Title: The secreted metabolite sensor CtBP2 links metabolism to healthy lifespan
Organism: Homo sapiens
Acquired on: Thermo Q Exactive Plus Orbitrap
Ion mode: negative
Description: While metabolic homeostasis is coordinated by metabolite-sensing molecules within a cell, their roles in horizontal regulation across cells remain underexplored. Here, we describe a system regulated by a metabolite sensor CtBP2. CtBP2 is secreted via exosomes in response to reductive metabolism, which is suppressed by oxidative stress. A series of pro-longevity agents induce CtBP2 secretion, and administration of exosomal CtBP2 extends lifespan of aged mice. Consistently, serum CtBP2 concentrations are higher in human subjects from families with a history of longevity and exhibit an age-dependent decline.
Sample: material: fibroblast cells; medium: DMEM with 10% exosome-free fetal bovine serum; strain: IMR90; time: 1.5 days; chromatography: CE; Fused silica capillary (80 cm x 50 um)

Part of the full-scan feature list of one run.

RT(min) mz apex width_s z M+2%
1.57 96.970 4.4e5 2 - -
1.59 96.970 5.0e5 2 - -
1.61 96.970 5.2e5 2 - -
1.64 96.970 5.7e5 3 - -
1.65 78.959 3.7e5 4 1 -
1.70 96.970 6.3e5 5 - -
1.70 78.959 4.1e5 4 - -
1.72 78.959 4.2e5 2 - -
1.75 96.970 6.6e5 4 - -
1.75 78.959 4.4e5 4 - -
1.77 78.959 4.3e5 4 - -
1.79 78.959 4.3e5 4 - -
1.85 96.970 7.0e5 6 - -
1.85 78.959 4.5e5 6 1 -
1.91 78.959 4.1e5 2 - -
1.93 96.970 6.9e5 5 - -
1.93 78.959 4.7e5 6 - -
2.00 96.969 6.8e5 2 1 1
2.03 78.959 4.4e5 3 - -
2.07 96.970 7.2e5 9 - -
2.07 78.959 4.5e5 5 - -
2.09 96.970 6.8e5 2 - -
2.10 78.959 4.3e5 3 1 -
2.20 78.959 4.8e5 3 1 -
2.22 96.970 7.3e5 5 - -
2.22 78.959 4.8e5 2 1 -
2.22 680.036 4.3e5 48 1 -
2.25 78.959 4.7e5 3 - -
2.30 78.959 5.0e5 4 - -
2.31 96.970 7.5e5 4 - -
2.34 450.922 1.5e6 2 1 29
2.34 352.944 1.3e6 2 1 25
2.34 548.898 1.0e6 2 1 -
2.34 646.875 8.2e5 2 - -
2.34 744.852 4.6e5 2 - -
2.35 156.991 5.3e6 2 1 9
2.35 254.968 8.8e5 2 1 19
2.39 96.969 5.9e5 3 - -
2.41 78.959 4.1e5 3 - -
2.45 96.970 6.6e5 3 - -
2.45 78.959 4.4e5 4 - -
2.49 96.970 6.8e5 4 - -
2.51 96.970 6.8e5 3 - -
2.54 78.959 4.3e5 2 - -
2.55 78.959 4.6e5 2 - -
2.59 78.959 4.2e5 3 - -
2.60 96.970 7.4e5 7 - -
2.63 96.970 7.2e5 2 1 1
2.63 78.959 4.9e5 5 - -
2.69 96.970 7.0e5 4 - -
2.69 78.959 4.9e5 2 - -
2.71 78.959 5.2e5 4 - -
2.75 223.020 5.0e5 2 - -
2.76 78.959 4.6e5 4 - -
2.80 96.970 6.3e5 3 - -
2.81 78.959 4.4e5 3 - -
2.82 78.959 4.1e5 3 - -
2.83 96.970 6.8e5 4 - -
2.84 78.959 4.4e5 2 - -
2.87 78.959 4.3e5 2 - -
2.89 78.959 4.7e5 2 - -
2.92 78.959 4.8e5 3 - -
2.94 96.970 7.3e5 7 - -
2.97 78.959 4.6e5 3 - -
3.00 96.970 7.2e5 3 - -
3.01 78.959 4.5e5 5 - -
3.05 96.970 6.9e5 5 - -
3.07 96.970 7.2e5 5 - -
3.10 78.959 4.7e5 6 - -
3.13 201.025 5.6e5 9 1 15
3.16 78.959 3.7e5 2 - -
3.19 78.959 3.9e5 2 - -
3.22 96.970 6.6e5 4 - -
3.23 78.959 4.4e5 4 - -
3.29 96.970 6.9e5 5 - -
3.30 78.959 4.9e5 7 - -
3.37 96.970 7.5e5 7 - -
3.38 96.970 7.1e5 2 - -
3.40 78.959 4.9e5 2 - -
3.42 96.970 7.8e5 8 - -
3.45 78.959 4.8e5 4 - -
3.51 78.959 5.0e5 3 - -
3.52 78.959 4.8e5 5 - -
3.55 96.970 7.2e5 3 - -
3.57 96.970 8.3e5 3 - -
3.57 78.959 5.1e5 3 - -
3.60 78.959 4.7e5 3 - -
3.61 96.970 7.8e5 6 - -
3.62 78.959 4.5e5 3 - -
3.64 145.098 1.7e6 2 1 -
3.66 78.959 4.7e5 2 - -
3.70 173.104 8.3e5 2 1 -
3.70 96.969 6.2e5 2 - -
3.73 78.959 4.8e5 6 - -
3.76 96.970 7.1e5 3 - -
3.79 78.959 4.6e5 4 1 -
3.80 96.970 7.8e5 4 - -
3.81 78.959 5.0e5 5 1 -
3.83 96.970 7.4e5 4 - -
3.86 78.959 4.6e5 2 - -
3.94 96.970 8.1e5 4 - -
3.95 78.959 5.0e5 6 1 -
4.00 96.970 7.4e5 5 - -
4.00 78.959 4.4e5 2 - -
4.01 323.146 5.1e5 3 1 1
4.04 78.959 4.8e5 5 - -
4.09 78.959 4.4e5 3 - -
4.09 96.970 7.8e5 8 - -
4.11 96.970 7.7e5 2 - -
4.11 78.959 5.0e5 5 - -
4.13 96.970 7.7e5 4 - -
4.15 485.199 4.3e5 3 1 3
4.18 78.959 5.0e5 4 - -
4.21 96.970 7.5e5 3 - -
4.24 96.970 7.6e5 3 - -
4.25 78.959 4.7e5 3 - -
4.27 78.959 5.2e5 4 - -
4.33 96.970 8.2e5 7 - -
4.35 78.959 5.1e5 6 - -
4.36 96.970 8.0e5 4 - -
4.42 78.959 5.3e5 5 - -
4.43 96.969 8.2e5 5 - -
4.44 78.959 4.9e5 2 1 1
4.46 96.969 7.7e5 4 - -
4.49 78.959 4.4e5 2 - -
4.51 96.970 7.8e5 3 - -
4.54 96.970 8.8e5 3 - -
4.54 78.959 5.3e5 5 - -
4.59 96.970 8.3e5 5 - -
4.59 78.959 5.1e5 2 1 1
4.60 78.959 5.1e5 3 1 1
4.65 181.072 4.2e7 4 1 1
4.65 241.093 1.6e7 3 1 2
4.65 363.150 1.5e7 3 1 2
4.65 423.171 2.2e6 3 1 3
4.65 163.061 8.4e5 4 1 -
4.66 296.135 4.7e5 3 1 -
4.69 361.135 1.8e6 5 1 -
4.69 87.009 6.6e5 3 - -
4.69 359.119 6.2e5 3 - -
4.69 88.988 5.5e5 2 - -
4.69 179.056 5.5e5 4 - -
4.69 133.014 5.2e5 3 - -
4.69 177.040 4.7e5 3 - -
4.69 101.024 4.6e5 3 - -
4.69 161.045 4.3e5 3 - -
4.69 343.124 4.3e5 3 1 -
4.69 159.030 3.6e5 3 - -
4.69 117.019 3.6e5 3 - -
4.69 149.009 3.5e5 3 - -
4.69 163.025 3.5e5 3 - -
4.69 175.025 3.5e5 3 - -
4.70 225.061 1.2e6 3 1 -
4.71 257.088 7.9e5 3 1 -
4.71 211.082 3.7e5 3 - -
4.72 241.092 1.6e7 2 1 -
4.72 271.067 4.2e6 2 1 -
4.72 227.077 1.9e6 2 1 -
4.72 285.082 1.8e6 3 1 -
4.72 103.004 1.3e6 4 - -
4.72 118.998 8.4e5 4 - -
4.72 228.072 4.6e5 2 - -
4.72 301.077 4.1e5 2 - -
4.72 244.067 3.9e5 3 - -
4.72 224.077 3.6e5 2 - -
4.72 279.048 3.6e5 3 - -
4.72 75.009 9.6e5 2 - -
4.74 88.004 4.2e5 4 - -
4.77 225.061 8.1e5 3 1 -
4.78 116.983 7.4e5 3 - -
4.78 105.019 4.7e5 4 - -
4.79 361.135 6.5e5 3 1 24
4.79 257.088 1.6e6 2 - -
4.79 270.083 4.5e5 3 1 -
4.80 181.072 8.2e7 3 1 1
4.80 363.150 2.6e7 2 1 2
4.80 241.093 2.0e7 3 1 2
4.80 182.075 5.6e6 3 1 -
4.80 227.077 2.7e6 2 1 6
4.80 228.072 2.2e6 2 1 -
4.80 312.166 1.5e6 3 1 -
4.80 256.104 1.2e6 2 1 -
4.80 163.061 1.1e6 2 - -
4.80 118.998 6.0e5 4 - -
4.80 270.119 5.8e5 2 1 -
4.80 224.077 4.9e5 2 - -
4.80 298.150 4.6e5 3 1 -
4.80 149.009 3.6e5 5 - -
4.81 423.171 2.2e6 2 1 -
4.81 346.150 6.4e5 3 - -
4.81 385.161 3.6e5 2 - -
4.82 327.141 2.3e6 3 1 -
4.82 145.062 8.5e5 2 - -
4.82 362.145 7.1e5 3 - -
4.83 285.082 2.1e6 4 1 3
4.83 279.048 1.2e6 2 - -
4.83 271.067 1.2e6 4 1 -
4.83 103.004 1.1e6 4 1 -
4.83 317.072 4.5e5 4 - -
4.83 133.014 4.1e5 6 - -
4.83 301.077 3.9e5 4 - -
4.83 134.993 3.6e5 4 - -
4.85 145.062 9.2e5 2 - -
4.85 130.087 7.8e5 4 1 -
4.92 145.062 1.4e6 4 - -
4.96 96.969 4.6e5 8 - -
4.98 145.062 2.0e6 3 1 -
5.00 118.051 7.0e5 3 - -
5.00 180.066 6.7e5 12 - -
5.01 164.072 7.6e5 12 1 -
5.01 78.959 3.7e5 4 - -
5.03 118.051 6.6e5 2 - -
5.04 181.072 1.5e6 8 - -
5.04 327.141 5.4e5 11 - -
5.08 124.007 4.3e5 3 - -
5.09 118.051 1.3e6 5 1 1
5.09 96.969 5.5e5 6 - -
5.11 78.959 3.6e5 3 - -
5.12 124.007 8.0e5 3 - -
5.16 124.007 1.1e6 3 - -
5.18 124.007 1.3e6 2 - -
5.18 96.969 4.6e5 2 - -
5.20 124.007 1.6e6 5 1 4
5.23 96.969 5.0e5 4 - -
5.25 96.969 5.0e5 2 - -
5.28 96.969 6.3e5 2 - -
5.29 78.959 4.2e5 4 - -
5.30 96.969 6.8e5 3 - -
5.34 78.959 4.1e5 2 - -
5.36 96.970 6.3e5 3 - -
5.38 96.969 6.9e5 4 - -
5.41 78.959 4.4e5 5 - -
5.45 96.969 7.5e5 4 - -
5.46 96.970 7.0e5 2 - -
5.48 78.959 5.4e5 5 - -
5.50 96.969 7.8e5 3 - -
5.61 96.969 8.0e5 12 1 -
5.61 78.959 4.8e5 7 - -
5.74 96.969 7.3e5 7 - -
5.75 78.959 4.7e5 2 - -
5.78 78.959 4.7e5 4 - -
5.81 662.102 2.4e6 3 1 4
5.81 760.079 6.4e5 3 1 7
5.82 96.969 8.0e5 5 - -
5.82 78.959 4.2e5 4 - -
5.85 96.970 7.5e5 3 - -
5.87 78.959 4.8e5 2 - -
5.89 96.970 8.0e5 3 - -
5.90 96.969 8.2e5 2 - -
5.91 78.959 5.5e5 3 1 1
5.92 96.969 9.5e5 7 - -
5.93 78.959 5.8e5 4 1 1
5.97 78.959 4.8e5 5 - -
6.01 78.959 4.7e5 2 - -
6.05 96.969 7.1e5 2 - -
6.06 78.959 4.8e5 3 - -
6.08 78.959 4.6e5 2 1 -
6.11 78.959 4.9e5 4 - -
6.13 96.969 7.7e5 2 - -
6.15 96.969 7.5e5 4 - -
6.19 96.969 7.8e5 2 - -
6.19 96.969 7.2e5 3 - -
6.21 78.959 4.8e5 2 - -
6.23 78.959 5.1e5 7 - -
6.26 96.970 7.2e5 3 - -
6.26 78.959 4.5e5 2 1 -
6.28 78.959 4.6e5 3 - -
6.32 96.969 7.6e5 2 - -
6.32 78.959 4.7e5 2 - -
6.37 96.969 7.6e5 3 - -
6.37 78.959 4.7e5 3 - -
6.38 96.969 8.3e5 3 - -
6.38 78.959 5.2e5 3 - -
6.43 96.969 7.7e5 6 - -
6.44 78.959 4.7e5 3 - -
6.51 78.959 5.0e5 2 1 -
6.54 96.969 8.3e5 9 - -
6.54 78.959 5.2e5 5 - -
6.56 78.959 4.7e5 4 - -
6.57 78.959 4.4e5 2 - -
6.61 78.959 4.9e5 5 - -
6.72 242.080 1.7e6 4 1 1
6.72 96.969 7.8e5 9 - -
6.72 78.959 7.1e5 3 - -
6.72 280.035 4.0e5 5 1 2
6.75 78.959 5.2e5 2 - -
6.77 218.103 1.1e6 4 1 1
6.77 96.969 6.7e5 6 - -
6.82 306.076 7.7e6 4 1 4
6.83 613.160 8.1e5 3 1 8
6.83 404.053 6.4e5 5 1 5
6.87 96.969 6.5e5 2 - -
6.89 78.959 4.9e5 3 - -
6.89 96.970 7.4e5 2 - -
6.91 96.969 7.9e5 5 - -
6.96 78.959 5.0e5 4 - -
6.97 96.970 7.3e5 4 - -
6.97 78.959 4.5e5 2 - -
7.02 241.012 6.9e5 4 1 2
7.02 78.959 4.9e5 2 - -
7.02 140.012 3.8e5 2 1 -
7.03 78.959 5.6e5 2 - -
7.09 96.969 7.5e5 5 - -
7.09 78.959 5.3e5 4 - -
7.13 96.970 7.5e5 3 - -
7.18 96.969 7.9e5 6 - -
7.18 78.959 5.0e5 8 - -
7.24 96.969 7.3e5 6 - -
7.29 305.068 4.5e6 5 2 -
7.29 611.145 3.6e6 5 1 8
7.29 306.066 4.2e5 5 2 -
7.30 709.121 7.6e5 5 1 2
7.32 78.959 4.5e5 5 - -
7.33 96.970 7.4e5 2 - -
7.34 96.970 7.9e5 3 - -
7.35 96.969 7.5e5 7 - -
7.41 606.074 6.0e6 4 1 5
7.41 302.533 3.5e6 4 2 -
7.41 704.051 6.2e5 5 1 7
7.41 563.068 4.8e5 4 1 5
7.41 78.959 3.8e5 3 - -
7.43 231.069 7.1e5 3 1 4
7.46 96.969 8.2e5 2 - -
7.46 78.959 5.1e5 5 - -
7.47 96.970 7.2e5 3 - -
7.49 96.970 7.8e5 5 - -
7.49 78.959 5.0e5 2 - -
7.52 78.959 4.8e5 2 - -
7.54 78.959 4.8e5 6 - -
7.55 96.970 7.4e5 3 - -
7.57 565.048 1.3e6 7 1 4
7.57 282.020 3.7e5 6 2 -
7.62 78.959 3.9e5 3 - -
7.66 146.046 9.6e6 3 - -
7.71 102.056 4.0e5 5 - -
7.73 146.046 1.6e7 3 1 1
7.73 244.023 8.9e5 9 1 -
7.74 293.099 1.0e6 4 1 1
7.74 147.049 1.0e6 6 1 1
7.74 102.056 5.4e5 2 1 -
7.74 128.035 5.0e5 6 1 -
7.74 96.969 4.5e5 6 - -
7.75 146.046 2.0e7 5 1 1
7.76 78.959 3.6e5 5 - -
7.76 385.074 3.5e5 2 - -
7.77 192.033 2.1e6 2 1 5
7.81 78.959 5.2e5 3 1 -
7.82 96.969 8.2e5 4 - -
7.82 78.959 5.2e5 3 1 -
7.85 78.959 5.2e5 3 - -
7.87 96.969 8.0e5 4 - -
7.88 78.959 4.8e5 2 - -
7.90 96.969 7.9e5 3 - -
7.91 78.959 4.8e5 2 - -
7.94 78.959 5.4e5 4 - -
7.99 96.969 7.7e5 2 - -
8.01 78.959 5.4e5 9 - -
8.04 96.969 8.4e5 10 - -
8.04 132.030 1.6e6 2 - -
8.07 132.030 3.1e6 3 1 1
8.07 230.007 3.8e5 4 1 2
8.11 78.959 4.6e5 2 - -
8.12 96.969 7.2e5 2 - -
8.13 96.970 7.7e5 2 - -
8.17 78.959 4.8e5 3 - -
8.19 96.969 8.0e5 5 - -
8.19 78.959 5.0e5 3 1 -
8.24 78.959 4.9e5 3 - -
8.24 128.035 4.4e5 2 - -
8.27 78.959 5.0e5 4 1 -
8.30 128.035 1.6e6 3 1 1
8.31 96.969 8.3e5 4 - -
8.31 78.959 5.3e5 6 - -
8.32 78.959 4.9e5 2 - -
8.35 96.969 7.7e5 2 - -
8.40 96.970 7.8e5 4 - -
8.42 96.970 8.0e5 3 - -
8.43 78.959 5.2e5 8 - -
8.43 96.970 7.4e5 3 - -
8.44 78.959 4.3e5 3 - -
8.49 323.028 9.1e5 4 1 2
8.52 96.969 8.3e5 4 - -
8.56 96.970 7.5e5 4 - -
8.57 96.969 8.5e5 4 - -
8.57 78.959 5.4e5 3 1 -
8.62 96.970 8.1e5 3 - -
8.63 78.959 5.4e5 4 1 -
8.67 96.969 8.6e5 6 - -
8.68 78.959 5.0e5 2 - -
8.71 96.969 8.3e5 3 - -
8.72 78.959 5.5e5 5 1 -
8.75 96.969 8.7e5 9 - -
8.76 78.959 4.8e5 2 - -
8.83 96.969 8.3e5 2 - -
8.83 78.959 5.3e5 5 - -
8.85 96.969 8.3e5 4 - -
8.88 78.959 5.2e5 3 - -
8.90 96.969 8.3e5 4 1 -
8.91 78.959 5.2e5 3 - -
8.93 78.959 5.2e5 3 - -
